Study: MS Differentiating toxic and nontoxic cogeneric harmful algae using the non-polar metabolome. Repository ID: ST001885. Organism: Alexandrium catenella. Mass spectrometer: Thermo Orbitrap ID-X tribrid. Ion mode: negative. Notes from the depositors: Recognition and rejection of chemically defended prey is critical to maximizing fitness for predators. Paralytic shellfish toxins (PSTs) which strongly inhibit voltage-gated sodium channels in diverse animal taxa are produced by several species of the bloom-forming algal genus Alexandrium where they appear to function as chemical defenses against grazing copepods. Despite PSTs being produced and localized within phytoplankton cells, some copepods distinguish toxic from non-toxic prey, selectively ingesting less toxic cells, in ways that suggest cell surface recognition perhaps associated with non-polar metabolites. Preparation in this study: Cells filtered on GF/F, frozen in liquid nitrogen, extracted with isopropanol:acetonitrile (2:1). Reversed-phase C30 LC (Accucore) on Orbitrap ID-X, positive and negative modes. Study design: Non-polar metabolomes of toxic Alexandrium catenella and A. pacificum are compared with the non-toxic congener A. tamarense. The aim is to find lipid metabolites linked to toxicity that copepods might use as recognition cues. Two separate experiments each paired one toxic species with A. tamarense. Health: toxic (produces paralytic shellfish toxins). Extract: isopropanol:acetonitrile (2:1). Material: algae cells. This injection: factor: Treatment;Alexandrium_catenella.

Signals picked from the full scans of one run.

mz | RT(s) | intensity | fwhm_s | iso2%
785.577 | 231 | 9.8e4 | 3 | -
1544.161 | 232 | 1.5e5 | 3 | 54
816.564 | 232 | 1.3e5 | 2 | -
748.511 | 232 | 9.0e4 | 4 | -
538.449 | 232 | 8.5e4 | 5 | -
1545.097 | 232 | 1.7e5 | 6 | 53
1713.184 | 233 | 1.4e5 | 7 | -
746.543 | 233 | 1.3e5 | 4 | -
586.329 | 233 | 1.0e5 | 4 | -
1772.226 | 233 | 9.5e4 | 3 | -
809.562 | 233 | 8.9e4 | 6 | -
1671.213 | 233 | 8.4e4 | 3 | -
591.416 | 233 | 8.1e4 | 3 | -
1505.070 | 233 | 7.7e4 | 3 | -
577.462 | 234 | 1.3e5 | 4 | -
731.505 | 234 | 8.9e4 | 5 | -
619.375 | 234 | 7.9e4 | 2 | -
631.334 | 234 | 2.0e5 | 5 | -
1543.084 | 234 | 1.9e5 | 3 | -
639.495 | 235 | 3.7e5 | 4 | -
983.503 | 235 | 3.5e5 | 5 | 23
669.450 | 235 | 1.9e5 | 13 | -
808.559 | 235 | 1.3e5 | 5 | -
795.519 | 235 | 1.3e5 | 4 | -
749.480 | 235 | 9.7e4 | 3 | -
770.579 | 236 | 2.0e5 | 3 | -
796.522 | 236 | 1.3e5 | 3 | -
980.570 | 236 | 9.4e4 | 3 | -
736.493 | 236 | 9.3e4 | 3 | -
637.516 | 236 | 7.2e4 | 4 | -
765.488 | 236 | 3.2e5 | 5 | -
793.514 | 236 | 2.8e5 | 4 | -
1615.129 | 236 | 1.4e5 | 3 | 71
821.534 | 236 | 1.4e5 | 2 | -
862.626 | 236 | 1.3e5 | 3 | -
817.514 | 236 | 1.3e5 | 4 | -
664.440 | 236 | 1.2e5 | 3 | -
513.020 | 236 | 8.6e4 | 16 | -
746.497 | 237 | 3.8e5 | 4 | -
795.527 | 237 | 3.8e5 | 5 | -
811.477 | 237 | 3.5e5 | 4 | 27
1043.561 | 237 | 1.3e5 | 3 | -
714.491 | 237 | 9.9e4 | 4 | -
687.472 | 237 | 4.1e5 | 5 | 36
851.508 | 237 | 1.7e5 | 3 | -
1560.027 | 237 | 1.6e5 | 3 | 40
756.563 | 237 | 1.6e5 | 4 | -
788.545 | 237 | 1.5e5 | 4 | -
1013.514 | 237 | 1.3e5 | 4 | -
915.457 | 237 | 1.3e5 | 2 | -
929.525 | 237 | 1.3e5 | 3 | -
469.402 | 237 | 1.1e5 | 3 | -
671.510 | 237 | 7.2e4 | 6 | -
1632.072 | 238 | 3.7e5 | 3 | 47
996.657 | 238 | 2.0e5 | 5 | 29
1780.146 | 238 | 1.2e5 | 3 | 59
951.506 | 238 | 1.0e5 | 5 | -
1655.057 | 238 | 9.2e4 | 3 | -
247.000 | 238 | 7.3e4 | 35 | -
431.016 | 238 | 7.1e4 | 22 | -
577.031 | 238 | 7.1e4 | 39 | -
1123.664 | 238 | 3.0e5 | 5 | -
933.575 | 238 | 1.8e5 | 5 | -
1077.599 | 238 | 1.7e5 | 4 | -
644.489 | 238 | 1.5e5 | 5 | -
231.932 | 238 | 1.4e5 | 6 | -
999.582 | 238 | 8.1e4 | 5 | -
276.992 | 239 | 1.2e5 | 9 | -
597.452 | 239 | 1.1e5 | 4 | -
1567.092 | 239 | 7.9e4 | 3 | -
531.011 | 239 | 7.2e4 | 17 | -
772.513 | 239 | 7.0e4 | 4 | -
665.511 | 239 | 7.0e4 | 3 | -
974.888 | 239 | 7.0e4 | 4 | -
1239.972 | 239 | 3.8e5 | 3 | 36
401.005 | 239 | 8.2e4 | 11 | -
750.553 | 239 | 7.4e4 | 3 | -
408.991 | 239 | 7.1e4 | 23 | -
159.975 | 240 | 2.5e5 | 7 | -
886.849 | 240 | 1.5e5 | 3 | -
1592.076 | 240 | 1.1e5 | 3 | -
769.547 | 240 | 1.1e5 | 3 | -
786.529 | 240 | 1.0e5 | 5 | -
829.547 | 240 | 8.9e4 | 5 | -
697.526 | 240 | 8.6e4 | 5 | -
717.615 | 240 | 8.0e4 | 2 | -
712.492 | 241 | 2.9e5 | 4 | -
889.530 | 241 | 2.3e5 | 4 | -
811.514 | 241 | 1.4e5 | 6 | -
988.519 | 241 | 1.3e5 | 5 | -
864.546 | 241 | 1.2e5 | 5 | -
156.981 | 241 | 1.1e5 | 7 | -
784.573 | 241 | 1.0e5 | 4 | -
909.535 | 241 | 1.0e5 | 3 | -
1035.626 | 241 | 8.8e4 | 3 | -
935.520 | 241 | 7.3e4 | 4 | -
917.544 | 241 | 2.1e5 | 5 | 25
963.603 | 241 | 1.6e5 | 14 | -
649.449 | 241 | 1.6e5 | 5 | -
241.011 | 241 | 1.3e5 | 12 | -
1409.958 | 241 | 1.1e5 | 4 | 82
691.490 | 241 | 9.6e4 | 5 | -
209.004 | 241 | 8.8e4 | 7 | -
581.420 | 241 | 8.1e4 | 4 | -
949.570 | 242 | 1.5e5 | 4 | -
1034.525 | 242 | 1.1e5 | 3 | -
937.587 | 242 | 9.0e4 | 13 | -
268.986 | 242 | 7.5e4 | 19 | -
889.577 | 242 | 2.2e5 | 3 | -
912.582 | 242 | 2.0e5 | 4 | -
850.569 | 242 | 1.2e5 | 4 | -
839.514 | 242 | 1.0e5 | 3 | -
933.538 | 242 | 8.7e4 | 9 | -
875.562 | 243 | 1.9e5 | 4 | -
964.606 | 243 | 1.2e5 | 7 | -
1173.762 | 243 | 8.7e4 | 5 | -
809.503 | 243 | 8.6e4 | 4 | -
969.524 | 243 | 8.5e4 | 7 | -
669.016 | 243 | 7.5e4 | 9 | -
1025.254 | 243 | 3.1e5 | 4 | 62
656.493 | 243 | 8.3e4 | 3 | -
931.582 | 243 | 7.0e4 | 3 | -
561.419 | 244 | 7.6e4 | 4 | -
1221.783 | 244 | 1.6e5 | 3 | 43
1217.955 | 244 | 9.0e4 | 3 | -
1616.112 | 244 | 7.4e4 | 3 | -
862.505 | 245 | 3.9e5 | 6 | -
700.477 | 246 | 2.3e5 | 8 | -
797.516 | 246 | 1.8e5 | 4 | -
796.594 | 246 | 1.8e5 | 4 | -
1610.018 | 246 | 1.7e5 | 4 | 45
1593.110 | 246 | 9.8e4 | 4 | -
1603.097 | 246 | 7.7e4 | 8 | -
1366.980 | 246 | 7.3e4 | 25 | -
689.487 | 246 | 2.7e5 | 4 | -
882.559 | 246 | 1.4e5 | 6 | -
651.531 | 246 | 1.2e5 | 4 | -
1013.514 | 246 | 7.5e4 | 4 | -
495.454 | 247 | 4.4e5 | 4 | -
767.532 | 247 | 4.2e5 | 6 | 13
731.489 | 247 | 3.2e5 | 4 | 15
1381.007 | 247 | 2.9e5 | 3 | 32
173.435 | 247 | 1.2e5 | 17 | -
1448.033 | 247 | 1.2e5 | 4 | 38
995.632 | 247 | 1.1e5 | 5 | -
701.500 | 247 | 8.6e4 | 4 | -
1466.973 | 247 | 7.5e4 | 26 | -
674.476 | 247 | 3.7e5 | 4 | -
759.518 | 247 | 3.2e5 | 5 | -
971.503 | 247 | 2.8e5 | 4 | -
170.833 | 247 | 2.1e5 | 3 | -
168.836 | 247 | 1.7e5 | 4 | -
774.500 | 247 | 1.6e5 | 4 | -
172.830 | 247 | 1.5e5 | 3 | -
933.575 | 247 | 1.4e5 | 3 | -
1015.529 | 247 | 1.2e5 | 4 | -
667.527 | 247 | 1.2e5 | 5 | -
863.508 | 247 | 1.1e5 | 6 | -
797.597 | 247 | 9.4e4 | 4 | -
586.476 | 247 | 7.8e4 | 4 | -
721.460 | 247 | 7.8e4 | 3 | -
651.026 | 247 | 7.2e4 | 36 | -
929.489 | 248 | 2.0e5 | 6 | -
201.802 | 248 | 1.4e5 | 3 | -
649.480 | 248 | 1.2e5 | 5 | -
1151.955 | 248 | 1.0e5 | 3 | -
172.832 | 248 | 9.3e4 | 4 | -
600.440 | 248 | 8.6e4 | 3 | -
565.047 | 248 | 8.4e4 | 114 | -
935.554 | 248 | 7.8e4 | 13 | -
417.000 | 248 | 7.7e4 | 7 | -
682.508 | 248 | 7.5e4 | 4 | -
1017.651 | 248 | 7.3e4 | 4 | -
889.529 | 248 | 1.0e5 | 4 | -
1571.055 | 249 | 2.6e5 | 4 | 74
746.467 | 249 | 2.4e5 | 7 | -
999.534 | 249 | 1.5e5 | 7 | -
814.525 | 249 | 1.3e5 | 4 | -
845.467 | 249 | 1.1e5 | 4 | -
811.513 | 249 | 8.3e4 | 6 | -
887.517 | 249 | 8.8e4 | 6 | -
194.989 | 249 | 8.7e4 | 20 | -
812.509 | 250 | 2.2e5 | 5 | 26
1125.714 | 250 | 2.0e5 | 5 | 26
958.512 | 250 | 1.0e5 | 5 | -
665.511 | 250 | 9.4e4 | 8 | -
1597.070 | 250 | 8.9e4 | 4 | 102
889.549 | 250 | 4.3e5 | 5 | 23
936.515 | 250 | 2.6e5 | 4 | -
1600.078 | 250 | 2.2e5 | 3 | 52
776.532 | 250 | 2.2e5 | 4 | -
728.507 | 251 | 2.1e5 | 6 | -
537.426 | 252 | 1.1e5 | 3 | -
336.993 | 252 | 8.0e4 | 11 | -
356.998 | 252 | 7.8e4 | 4 | -
445.012 | 252 | 7.4e4 | 22 | -
320.998 | 252 | 7.4e4 | 37 | -
861.560 | 253 | 2.5e5 | 6 | 21
351.008 | 253 | 9.8e4 | 11 | -
915.546 | 253 | 8.3e4 | 4 | -
